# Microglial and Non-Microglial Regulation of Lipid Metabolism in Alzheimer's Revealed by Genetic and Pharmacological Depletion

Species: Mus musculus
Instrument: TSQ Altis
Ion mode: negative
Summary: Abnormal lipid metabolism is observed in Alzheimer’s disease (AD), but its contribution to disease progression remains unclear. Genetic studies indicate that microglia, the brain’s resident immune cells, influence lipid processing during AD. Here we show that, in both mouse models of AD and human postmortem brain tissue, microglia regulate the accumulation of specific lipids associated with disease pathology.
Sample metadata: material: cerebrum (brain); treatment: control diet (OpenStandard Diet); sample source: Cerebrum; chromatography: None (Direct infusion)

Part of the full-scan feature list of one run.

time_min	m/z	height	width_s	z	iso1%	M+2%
0.15	862.1	2.5e4	6	-	-	-
0.15	955.3	1.9e4	5	-	-	-
0.15	734.2	1.6e4	6	-	-	-
0.15	949.8	1.2e4	6	-	-	-
0.16	649.8	4.3e4	6	-	-	-
0.16	703.1	3.7e4	6	-	-	-
0.16	838.2	3.5e4	5	-	-	-
0.16	608.4	3.2e4	6	-	-	-
0.16	602.3	2.6e4	10	-	-	-
0.16	675.5	2.5e4	7	-	-	-
0.16	639.6	1.6e4	7	-	-	-
0.16	933.8	1.4e4	6	-	-	-
0.17	944.3	3.2e4	7	-	-	-
0.17	639.2	2.6e4	11	-	-	-
0.17	935.0	2.6e4	2	-	-	-
0.17	995.5	2.5e4	6	-	-	-
0.17	725.6	2.5e4	6	-	-	-
0.17	905.4	2.4e4	6	-	-	-
0.17	933.0	2.2e4	8	1	83	-
0.17	662.1	2.1e4	6	-	-	-
0.17	988.9	1.9e4	6	-	-	-
0.17	967.4	1.8e4	6	-	-	-
0.17	663.8	1.7e4	10	-	-	-
0.17	899.1	1.6e4	8	-	-	-
0.17	785.1	1.6e4	4	-	-	-
0.19	778.7	5.6e4	12	-	-	-
0.19	924.1	3.6e4	6	-	-	-
0.19	759.5	3.3e4	9	-	-	-
0.19	702.4	3.1e4	10	-	-	-
0.19	789.0	3.1e4	6	-	-	-
0.19	893.6	3.1e4	7	-	-	-
0.19	754.5	3.0e4	11	-	-	-
0.19	942.2	2.9e4	6	1	78	-
0.19	611.3	2.5e4	6	-	-	-
0.19	666.5	2.4e4	10	-	-	-
0.19	731.4	2.1e4	5	-	-	-
0.19	827.4	1.7e4	6	-	-	-
0.19	829.0	1.7e4	10	-	-	-
0.19	992.8	1.6e4	10	-	-	-
0.20	895.6	2.8e4	6	-	-	-
0.20	998.0	2.8e4	6	-	-	-
0.20	917.6	7.8e3	6	-	-	-
0.21	685.1	4.0e4	3	-	-	-
0.21	733.0	3.8e4	6	-	-	-
0.21	683.2	3.8e4	9	-	-	-
0.21	656.8	3.4e4	4	-	-	-
0.21	757.8	3.1e4	11	-	-	-
0.21	941.4	2.6e4	12	-	-	-
0.23	800.9	4.0e4	14	-	-	-
0.23	601.4	3.4e4	10	-	-	-
0.23	743.6	3.4e4	8	-	-	-
0.23	711.8	3.4e4	10	-	-	-
0.23	820.9	3.3e4	3	-	-	-
0.23	689.7	2.8e4	8	-	-	-
0.23	845.3	2.5e4	9	-	-	-
0.23	677.4	2.3e4	6	-	-	-
0.24	719.5	6.2e4	8	-	-	-
0.24	697.1	5.0e4	3	-	-	-
0.24	879.9	4.9e4	8	-	-	-
0.24	668.1	4.1e4	9	-	-	-
0.24	628.6	4.1e4	6	-	-	-
0.24	688.4	3.2e4	6	-	-	-
0.24	694.3	3.0e4	15	-	-	-
0.24	705.3	2.7e4	5	-	-	-
0.24	903.8	2.5e4	8	-	-	-
0.24	972.9	1.5e4	7	-	-	-
0.25	630.1	4.9e4	5	-	-	-
0.25	669.7	3.4e4	9	-	-	-
0.25	780.4	3.3e4	4	-	-	-
0.25	922.2	2.9e4	7	-	-	-
0.25	640.6	2.8e4	8	-	-	-
0.25	643.6	2.7e4	5	-	-	-
0.25	938.2	2.6e4	9	-	-	-
0.25	843.2	2.4e4	9	-	-	-
0.25	977.1	2.3e4	6	-	-	-
0.25	974.6	2.2e4	12	-	-	-
0.27	764.2	5.2e4	12	-	-	-
0.27	673.8	4.2e4	6	-	-	-
0.27	853.3	4.2e4	10	1	80	-
0.27	666.0	4.1e4	6	-	-	-
0.27	979.3	4.1e4	10	-	-	-
0.27	838.9	3.8e4	7	-	-	-
0.27	724.0	3.8e4	6	-	-	-
0.27	929.4	3.3e4	22	-	-	-
0.27	861.1	3.0e4	10	-	-	-
0.27	626.4	2.9e4	9	-	-	-
0.28	759.0	5.5e4	6	-	-	-
0.28	613.7	4.7e4	10	-	-	-
0.28	899.6	4.5e4	9	-	-	-
0.28	857.3	4.4e4	4	-	-	-
0.28	800.1	4.3e4	14	-	-	-
0.28	737.9	4.2e4	10	1	74	-
0.28	918.7	3.7e4	13	-	-	-
0.28	753.8	3.6e4	10	-	-	-
0.28	961.6	3.4e4	7	-	-	-
0.28	949.0	3.3e4	6	1	76	-
0.28	903.4	3.2e4	6	-	-	-
0.28	894.2	2.8e4	5	-	-	-
0.28	897.1	2.5e4	3	-	-	-
0.29	841.8	6.9e4	3	-	-	-
